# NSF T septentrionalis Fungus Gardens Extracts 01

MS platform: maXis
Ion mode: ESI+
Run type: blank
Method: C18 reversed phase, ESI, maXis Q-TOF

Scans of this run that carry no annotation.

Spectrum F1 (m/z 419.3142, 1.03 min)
major (over 40%): 417.2459, 401.1654, 384.1604, 383.1621, 368.8836, 365.1550, 355.1423, 317.9844, 257.0189, 243.9350, 228.9700, 227.0030, 201.0103
moderate (10 to 40%): 396.1662, 348.9726, 343.0638, 326.0269, 310.9877, 302.9321, 298.9123, 296.9553, 267.1690, 258.1046, 246.9382, 240.2279, 220.8714, 213.0592, 172.0853

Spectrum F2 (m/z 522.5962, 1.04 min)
major (over 40%): 522.5934
moderate (10 to 40%): 504.2411, 450.0595, 430.1395, 420.9862, 386.1360, 373.6817, 365.0519, 364.1672, 357.8315, 357.1362, 321.2122, 320.1099, 318.1076, 316.8196, 302.9688, 286.8341, 276.1929, 264.8519, 263.0504, 262.0797, 245.0161, 238.1597, 232.0514, 214.0221, 210.1425, 203.1090, 198.1234

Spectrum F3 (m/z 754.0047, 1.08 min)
major (over 40%): 713.9617, 711.9571
moderate (10 to 40%): 712.9612
minor (up to 10%): 714.9512, 675.9719, 581.9417, 579.9434, 556.7661, 467.9149

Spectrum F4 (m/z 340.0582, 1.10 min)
major (over 40%): 340.0587
moderate (10 to 40%): 197.0475
minor (up to 10%): 332.1372, 330.2299, 326.0422, 326.0185, 322.2188, 321.2145, 321.0806, 320.0411, 313.9960, 313.2059, 304.1829, 297.0711, 297.0135, 294.0256, 279.0894, 271.0876, 264.9528, 256.2614, 248.9594, 236.9399, 234.9782, 229.0279, 225.0429, 208.9022, 174.9699, 173.1022

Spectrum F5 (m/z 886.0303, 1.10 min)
major (over 40%): 843.9810
moderate (10 to 40%): 845.9854, 844.9941
minor (up to 10%): 777.7033, 710.9305, 693.1402, 670.0956, 621.0803, 616.9433, 597.9802, 586.1953, 562.5600, 551.7797, 548.5416, 525.6293, 522.2357, 498.8910, 353.1543, 288.1516, 246.9471, 234.0570

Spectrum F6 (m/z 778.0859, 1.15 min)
major (over 40%): 693.9904
moderate (10 to 40%): 695.9968, 694.9984
minor (up to 10%): 736.0339, 671.8000, 636.0378, 598.9133, 593.1667, 590.6988, 582.8906, 581.9818, 562.0287, 561.9677, 557.0151, 554.8746, 545.9057, 544.9232, 493.9742, 489.0464, 445.8892, 413.0778, 412.8854, 248.9234

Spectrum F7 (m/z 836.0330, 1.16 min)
major (over 40%): 836.0337, 808.0020
moderate (10 to 40%): 809.0044, 675.9869
minor (up to 10%): 831.8835, 808.1246, 790.9971, 690.9915, 671.0287, 653.8458, 637.2006, 635.9815, 585.1678, 583.0021, 576.9512, 572.9913, 571.0370, 564.2303, 549.8720, 546.9339, 524.8448, 498.3633, 484.8252, 471.9702, 427.1714, 401.1907, 311.1137

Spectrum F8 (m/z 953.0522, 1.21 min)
major (over 40%): 922.0096
moderate (10 to 40%): 923.0189
minor (up to 10%): 924.0099, 845.9540, 810.6486, 801.6154, 801.3786, 795.0297, 788.0862, 778.7983, 765.8305, 670.7697, 651.1997, 648.7542, 588.3118, 586.0532, 584.5448, 442.4958, 207.0938

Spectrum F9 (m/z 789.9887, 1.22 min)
major (over 40%): 747.9376
moderate (10 to 40%): 750.9274, 749.9406
minor (up to 10%): 748.9562, 747.5306, 745.7739, 669.9634, 648.9554, 644.0779, 620.0020, 615.9192, 580.9196, 560.9858, 559.9214, 555.9078, 548.9609, 523.9245, 512.7770, 505.1830, 491.8496, 424.8667, 372.1405

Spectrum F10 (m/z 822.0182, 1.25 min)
major (over 40%): 822.0125
moderate (10 to 40%): 783.9109, 752.7870, 752.2922, 693.9556, 620.0150, 558.9780, 551.9167, 507.1042, 494.0778, 483.1440, 383.9495, 355.9025, 201.9788
minor (up to 10%): 749.2505, 711.9501, 680.0069, 673.9484, 667.4306, 619.0792, 594.9141, 577.9642, 575.9068, 520.8947, 447.1130, 437.7495, 432.7553, 398.9674

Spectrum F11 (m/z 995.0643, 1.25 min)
major (over 40%): 922.0087
moderate (10 to 40%): 923.0123
minor (up to 10%): 924.0168, 919.3022, 641.1321

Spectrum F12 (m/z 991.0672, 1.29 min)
major (over 40%): 922.0059
moderate (10 to 40%): 923.0072
minor (up to 10%): 979.7211, 883.0668, 875.6410, 799.6102, 715.8521, 711.6590, 683.9094, 666.8121, 660.8874, 637.0252, 629.8739, 628.8637, 628.1403, 612.7931, 605.9584, 546.9081, 489.7390, 372.1521, 325.1077, 218.0864

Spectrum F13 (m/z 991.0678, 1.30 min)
major (over 40%): 922.0124
moderate (10 to 40%): 923.0065
minor (up to 10%): 960.6705, 936.9528, 922.1316, 903.7169, 899.1736, 894.1965, 879.9818, 820.8666, 809.8026, 783.0338, 779.9355, 775.5167, 754.8752, 743.0204, 734.9135, 643.0291, 640.7422, 634.0556, 625.9698, 610.0269, 603.4984, 603.0195, 579.8898, 498.6616, 350.0050, 314.9374

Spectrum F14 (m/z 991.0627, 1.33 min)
major (over 40%): 922.0126
moderate (10 to 40%): 923.0183
minor (up to 10%): 931.2070, 844.9904, 812.7532, 770.7930, 756.4007, 680.9825, 664.9543, 656.8836, 605.9354, 534.0146, 514.8782, 293.0424, 283.1470, 185.0259

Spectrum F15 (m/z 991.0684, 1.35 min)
major (over 40%): 922.0175
moderate (10 to 40%): 923.0024
minor (up to 10%): 927.2682, 773.7667, 768.7334, 670.7920, 660.0453, 638.1484, 613.0466, 609.0218, 592.7158, 582.0333, 566.7866, 533.4957, 533.1538, 531.0291, 529.4504, 413.2855, 288.8799

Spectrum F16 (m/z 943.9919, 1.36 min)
major (over 40%): 943.9932
moderate (10 to 40%): 530.9977, 424.4760
minor (up to 10%): 928.6121, 902.9935, 902.0049, 844.0090, 836.7842, 810.2535, 769.9525, 734.9314, 720.8496, 710.0111, 698.0529, 693.0045, 690.9579, 616.8387, 607.9379, 548.8221, 545.9642, 530.8284, 525.9598, 508.0004, 498.4869, 451.4827, 442.4760, 365.2930, 233.1365

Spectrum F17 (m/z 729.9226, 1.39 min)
major (over 40%): 729.9149
moderate (10 to 40%): 599.8956, 573.0376, 510.9521, 225.0117
minor (up to 10%): 696.6558, 691.9420, 683.3278, 648.1373, 628.9386, 608.0409, 571.3890, 567.7344, 528.9722, 523.1619, 520.9501, 513.1140, 509.1934, 503.0873, 485.8871, 463.1284, 444.8964, 411.1754, 380.7072, 325.1436, 300.8647

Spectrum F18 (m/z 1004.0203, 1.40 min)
major (over 40%): 943.9963
moderate (10 to 40%): 944.9903, 922.0174, 769.5369, 746.8851, 743.7553, 713.8449, 678.9154, 662.7996, 645.9315, 633.9474, 628.9536, 539.5161, 295.1129
minor (up to 10%): 944.9323, 922.9941, 901.9929, 796.5267, 781.8717, 779.8027, 771.7085, 712.9108, 710.6930, 671.8122, 601.0355, 378.2918, 330.1974, 259.0616

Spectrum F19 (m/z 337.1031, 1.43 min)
major (over 40%): 335.2725, 258.2210, 256.2613, 230.8148, 208.0361, 207.0379, 206.0411, 199.1430, 193.0181, 191.1401
moderate (10 to 40%): 237.0336, 225.0389

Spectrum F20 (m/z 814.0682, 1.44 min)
major (over 40%): 729.9719
moderate (10 to 40%): 768.9427, 730.9717, 717.1995, 711.9720, 603.9242, 558.0130, 316.3012
minor (up to 10%): 757.0040, 712.6428, 670.0225, 664.7599, 660.8124, 583.0809, 568.7874, 563.9153, 553.8632, 546.8741, 541.9664, 526.8297, 515.0994, 500.8355, 480.1385, 461.0506, 450.0454, 407.9105, 399.7950, 289.0982

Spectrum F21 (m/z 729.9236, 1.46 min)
major (over 40%): 729.9225
moderate (10 to 40%): 686.8801, 604.9656, 565.6520, 537.5307, 426.1725, 357.0352
minor (up to 10%): 727.9957, 615.9054, 601.8956, 589.1577, 577.1975, 571.9566, 556.9301, 548.9952, 519.9418, 487.8790, 486.7832, 485.9049, 478.8989, 472.1694, 439.9428, 405.7838, 376.1195, 370.9203, 359.8937, 278.1777, 249.8724

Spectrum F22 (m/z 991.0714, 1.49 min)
major (over 40%): 922.0106
moderate (10 to 40%): 329.9285
minor (up to 10%): 982.8342, 958.9800, 930.9034, 930.4222, 923.0477, 922.9895, 899.1813, 832.0353, 829.9820, 753.7228, 707.2051, 704.6491, 696.7797, 693.7785, 686.8027, 679.7917, 669.8806, 651.7615, 637.3372, 604.0920, 585.9451, 578.9923, 325.1093, 221.0751, 176.0266

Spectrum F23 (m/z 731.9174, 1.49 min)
major (over 40%): 731.9175, 729.9225
moderate (10 to 40%): 680.8941, 537.1506, 510.0536, 487.8707, 467.9830, 446.1291, 409.0082, 275.1956
minor (up to 10%): 727.9805, 660.0759, 644.7577, 615.9388, 597.9023, 561.0159, 480.9662, 473.9099, 466.8589, 465.0348, 460.7815, 408.9586, 366.0482, 360.9080, 293.0317, 272.9755

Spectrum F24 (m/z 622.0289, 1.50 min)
major (over 40%): 622.0281
moderate (10 to 40%): 540.0086
minor (up to 10%): 558.0109, 541.0066, 539.9193, 534.7369, 528.1573, 517.9714, 516.0065, 507.8857, 482.9996, 477.9742, 468.8602, 457.9890, 429.9884, 415.9718, 414.9057, 404.9853, 401.8148, 395.1934, 393.9769, 375.9569, 313.2759, 311.9493, 311.0064, 279.8926, 208.1984, 204.9991

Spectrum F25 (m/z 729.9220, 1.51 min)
major (over 40%): 729.9266
moderate (10 to 40%): 727.9657, 602.2001, 599.9039, 581.9663, 532.9601, 530.0418, 490.8617, 480.7690, 461.8151, 452.4955, 450.9948, 449.0493, 428.7920, 373.8809, 352.8435, 345.9767, 344.8716
minor (up to 10%): 691.3361, 664.8380, 620.8364, 613.0262, 598.9512, 551.0269, 536.9351, 459.1027, 441.0505, 375.0282

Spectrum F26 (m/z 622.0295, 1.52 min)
major (over 40%): 622.0302
moderate (10 to 40%): 540.0040, 477.9869
minor (up to 10%): 559.0500, 558.0123, 551.2316, 516.7799, 516.1533, 506.1314, 495.2884, 493.1792, 484.8903, 440.8923, 416.9732, 415.9714, 411.0050, 393.9674, 382.9873, 357.1538, 353.9592, 351.9720, 324.8486, 314.9551, 311.9401, 272.0193, 247.0036, 227.0195, 221.0840

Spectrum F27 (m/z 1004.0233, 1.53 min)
major (over 40%): 943.9987
moderate (10 to 40%): 1002.1904, 946.0075, 945.0166, 924.0079, 923.0228, 922.0120, 787.8754, 754.0419, 714.9276, 676.3127, 664.7623, 660.0555, 657.8854, 472.9470, 395.2741, 208.9355
minor (up to 10%): 946.9771, 934.2988, 843.9487, 777.7906, 724.9252, 707.6305, 664.9973, 635.8854, 626.7352, 584.7177, 366.1064

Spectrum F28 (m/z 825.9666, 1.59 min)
major (over 40%): 825.9666
minor (up to 10%): 823.0278, 822.0139, 817.4063, 804.8029, 785.9144, 783.9368, 719.9940, 714.8568, 713.0199, 711.9351, 695.9425, 693.9589, 657.8582, 631.0377, 609.9304, 601.6559, 582.9418, 581.9649, 581.9357, 547.9049, 538.5729, 513.4321, 511.0496, 506.9882, 407.9141, 401.0341, 173.0862

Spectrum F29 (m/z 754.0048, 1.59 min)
major (over 40%): 711.9603
moderate (10 to 40%): 713.9517, 712.9620
minor (up to 10%): 714.9446, 581.9314, 579.9370

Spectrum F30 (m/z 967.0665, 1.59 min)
major (over 40%): 923.0229, 922.0184
moderate (10 to 40%): 923.0927, 890.8361, 734.8910, 669.8336, 665.9119, 604.8953, 396.7799, 294.0381, 200.0850
minor (up to 10%): 924.0126, 922.1115, 913.2495, 912.7318, 901.7538, 858.4666, 788.5759, 748.8842, 745.8734, 704.8934, 686.8716, 683.2192, 678.1994, 619.9335, 587.1888, 560.8137, 296.9692

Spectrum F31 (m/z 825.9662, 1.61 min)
major (over 40%): 825.9661
minor (up to 10%): 824.0554, 823.0182, 822.0887, 822.0131, 785.9822, 785.9138, 783.9114, 778.6294, 695.9495, 693.9464, 664.0030, 646.8398, 639.0613, 587.0331, 583.9209, 581.9859, 581.9446, 528.8698, 526.7645, 521.0023, 478.9583, 469.9216, 462.8705, 458.9328, 441.0136, 315.0141, 279.0221

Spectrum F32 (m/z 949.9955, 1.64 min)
major (over 40%): 922.0092
moderate (10 to 40%): 945.9886, 923.0116
minor (up to 10%): 945.0128, 941.0402, 936.7343, 924.0040, 897.0033, 894.6118, 885.9804, 849.8603, 793.4171, 792.9077, 773.3264, 744.7255, 740.6951, 734.4163, 694.7971, 677.2631, 668.8246, 650.0912, 645.8878, 571.9250, 499.7374, 487.7991, 470.7083, 441.0522, 249.1007

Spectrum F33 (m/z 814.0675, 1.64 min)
major (over 40%): 729.9683
moderate (10 to 40%): 730.9677, 580.0281, 569.8368, 462.0381, 446.9691, 431.0076, 338.9379
minor (up to 10%): 810.9938, 781.8821, 779.9808, 767.9442, 757.1775, 744.6443, 736.9072, 698.7608, 679.0768, 633.9271, 607.1404, 579.1473, 565.9340, 564.8672, 528.8853, 511.9138, 503.8157, 458.7627, 449.9626, 401.0507

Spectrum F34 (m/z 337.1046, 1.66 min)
major (over 40%): 278.0174, 256.2595, 238.2299, 227.0474, 225.1394, 197.0486
moderate (10 to 40%): 320.0568, 319.1910, 317.2151, 305.2436, 303.0701, 231.0294, 193.0889

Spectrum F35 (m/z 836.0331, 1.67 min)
major (over 40%): 836.0356, 808.0003
moderate (10 to 40%): 809.0049
minor (up to 10%): 822.0934, 817.9973, 749.9054, 694.0042, 685.1627, 675.9707, 673.8918, 655.9876, 653.7993, 635.9209, 634.8228, 609.0642, 593.9414, 583.2834, 571.7651, 563.9820, 548.9379, 495.1682, 473.9085, 442.8921, 303.1491, 301.9997, 267.1198, 196.9336

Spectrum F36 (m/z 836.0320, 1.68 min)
major (over 40%): 836.0319, 808.0012
moderate (10 to 40%): 622.0425
minor (up to 10%): 820.4109, 809.0189, 808.1136, 742.0195, 675.9779, 661.3375, 635.9779, 616.1573, 611.8397, 593.3121, 590.9476, 567.2513, 563.9724, 559.4671, 517.7725, 514.9185, 506.7655, 490.9730, 489.6719, 472.8104, 391.7820, 296.2352, 293.0541, 276.9480, 275.1284

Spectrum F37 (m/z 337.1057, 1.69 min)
major (over 40%): 256.2597, 225.0902
moderate (10 to 40%): 320.0438, 278.1445, 266.9951, 227.0364, 225.0450

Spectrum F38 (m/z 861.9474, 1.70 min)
major (over 40%): 861.9438
minor (up to 10%): 829.0812, 817.8994, 787.8621, 759.7086, 733.9415, 693.9739, 680.7856, 679.0390, 665.7800, 658.9694, 636.6180, 633.9772, 631.0066, 577.9659, 577.0236, 544.9071, 526.0204, 518.8798, 477.4092, 399.2366, 322.9935, 309.0023, 291.7558

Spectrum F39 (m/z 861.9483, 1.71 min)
major (over 40%): 861.9464
minor (up to 10%): 855.2614, 729.9178, 695.0074, 693.9961, 668.7822, 667.9770, 654.0606, 621.8073, 600.8724, 576.7997, 552.8236, 548.0686, 543.9905, 532.0961, 350.9471, 222.1496

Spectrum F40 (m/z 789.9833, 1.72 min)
major (over 40%): 747.9440
moderate (10 to 40%): 749.9402, 748.9346, 616.9345, 559.0516, 513.9424, 501.6928, 498.9404
minor (up to 10%): 723.1543, 695.8682, 691.8342, 611.9097, 608.8613, 592.8829, 577.8057, 569.9365, 567.9025, 565.8322, 530.9857, 474.0424, 461.0018, 458.3059, 424.9111, 421.0085, 416.0979, 372.8185, 354.8882, 223.1298

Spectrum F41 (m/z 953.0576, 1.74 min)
major (over 40%): 922.0115
moderate (10 to 40%): 923.0208
minor (up to 10%): 940.9694, 915.9575, 902.0065, 778.8021, 755.8649, 730.8631, 726.7995, 692.8072, 685.9386, 637.0349, 598.6166, 568.9142, 559.0367, 550.6848, 536.1082, 515.8617, 500.4905, 489.9790, 480.4775, 472.1425, 452.8725, 451.4055, 395.4873, 329.1582

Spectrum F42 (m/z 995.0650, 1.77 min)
major (over 40%): 922.0066
moderate (10 to 40%): 923.0157
minor (up to 10%): 623.2266

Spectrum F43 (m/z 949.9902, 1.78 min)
major (over 40%): 922.0106
moderate (10 to 40%): 945.9896, 941.0058, 923.0039, 774.3037, 749.6011, 720.7802, 248.9032
minor (up to 10%): 950.0004, 946.9838, 941.5032, 899.0367, 851.0949, 844.9899, 803.8980, 799.2219, 788.7974, 776.8964, 768.8027, 764.7593, 735.8464, 707.9842, 699.0352, 647.7112, 617.7773, 550.9296, 530.7919, 297.2019

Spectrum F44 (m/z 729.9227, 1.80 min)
major (over 40%): 729.9223
moderate (10 to 40%): 693.9572
minor (up to 10%): 677.0981, 668.8683, 604.0396, 599.9426, 599.8992, 593.6758, 586.8815, 566.0004, 546.9025, 529.9325, 519.8895, 504.8603, 485.8972, 483.9360, 477.1148, 466.9525, 462.0421, 453.8813, 448.9710, 442.8851, 440.8700, 439.0395, 437.7365, 416.8234, 409.8744, 369.0451

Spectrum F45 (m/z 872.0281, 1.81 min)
major (over 40%): 829.9805
moderate (10 to 40%): 869.8724, 827.9789, 793.7437, 789.0193, 762.6303, 616.9016, 608.8526, 455.7494, 436.2804, 210.0500
minor (up to 10%): 843.9730, 831.2524, 830.9953, 829.9103, 736.8911, 697.9752, 660.8386, 654.8759, 586.8994, 568.8090, 561.2236, 538.7114, 472.0555, 426.9565

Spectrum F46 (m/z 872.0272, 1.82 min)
major (over 40%): 829.9785
moderate (10 to 40%): 844.9863, 830.9644, 825.9673, 761.9088, 758.0125, 745.7982, 738.7563, 734.9529, 708.0269, 613.9323, 609.0079, 607.8218, 539.8784, 538.7322, 488.9854, 404.8638, 335.2155, 221.0817
minor (up to 10%): 779.6510, 755.5986, 747.0297, 676.7155, 675.1926, 584.4507, 577.0261, 557.8513, 456.8591

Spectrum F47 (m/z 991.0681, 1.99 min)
major (over 40%): 922.0183
moderate (10 to 40%): 923.0071
minor (up to 10%): 924.0027, 902.0259, 873.0901, 872.0273, 870.7608, 806.7523, 784.0406, 779.8769, 760.9318, 757.6552, 739.1159, 735.6992, 728.2312, 722.8132, 685.6868, 664.6945, 635.7128, 599.8474, 575.6539, 534.0312, 533.5173, 525.8857, 462.8804, 358.0407, 305.1640, 221.0690

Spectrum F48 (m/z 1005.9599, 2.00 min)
major (over 40%): 1005.9581
moderate (10 to 40%): 944.9880, 943.9850, 922.0110
minor (up to 10%): 944.0725, 923.0208, 873.7656, 851.1095, 837.7656, 786.7198, 758.7773, 748.9999, 727.7362, 716.8835, 707.8040, 702.8467, 639.9354, 610.6890, 596.0309, 571.0376, 552.5032, 544.0015, 501.9292, 367.2011, 364.9903, 287.9940, 272.8093, 233.0364

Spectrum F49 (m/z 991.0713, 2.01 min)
major (over 40%): 922.0107
moderate (10 to 40%): 923.0094
minor (up to 10%): 902.9860, 870.8817, 845.9670, 830.9699, 818.0636, 784.0366, 781.0485, 767.4996, 726.6412, 699.7820, 696.6268, 687.9559, 687.0974, 633.1498, 530.0122, 414.0841, 293.0412, 229.1071, 211.1460, 176.0610

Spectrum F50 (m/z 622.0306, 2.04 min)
major (over 40%): 622.0300
moderate (10 to 40%): 540.0120
minor (up to 10%): 617.7744, 601.7393, 558.0377, 541.0126, 526.2639, 524.8770, 505.8319, 501.9712, 477.9865, 474.2815, 464.9668, 419.8651, 413.9743, 411.9546, 393.9539, 368.8353, 356.8664, 355.2138, 346.9784, 336.9994, 285.9790, 269.9746, 249.0986, 244.9434, 235.0608

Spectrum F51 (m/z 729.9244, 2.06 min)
major (over 40%): 729.9256
moderate (10 to 40%): 478.8792
minor (up to 10%): 727.9727, 726.0102, 683.0195, 677.1495, 655.8721, 647.0260, 645.1640, 589.7704, 578.9197, 577.8919, 555.1766, 552.8238, 550.7302, 526.9696, 513.1271, 496.8987, 492.0065, 426.8589, 404.8026, 400.9172, 361.0013, 353.8728, 345.2041, 327.0756, 321.2239, 279.8804
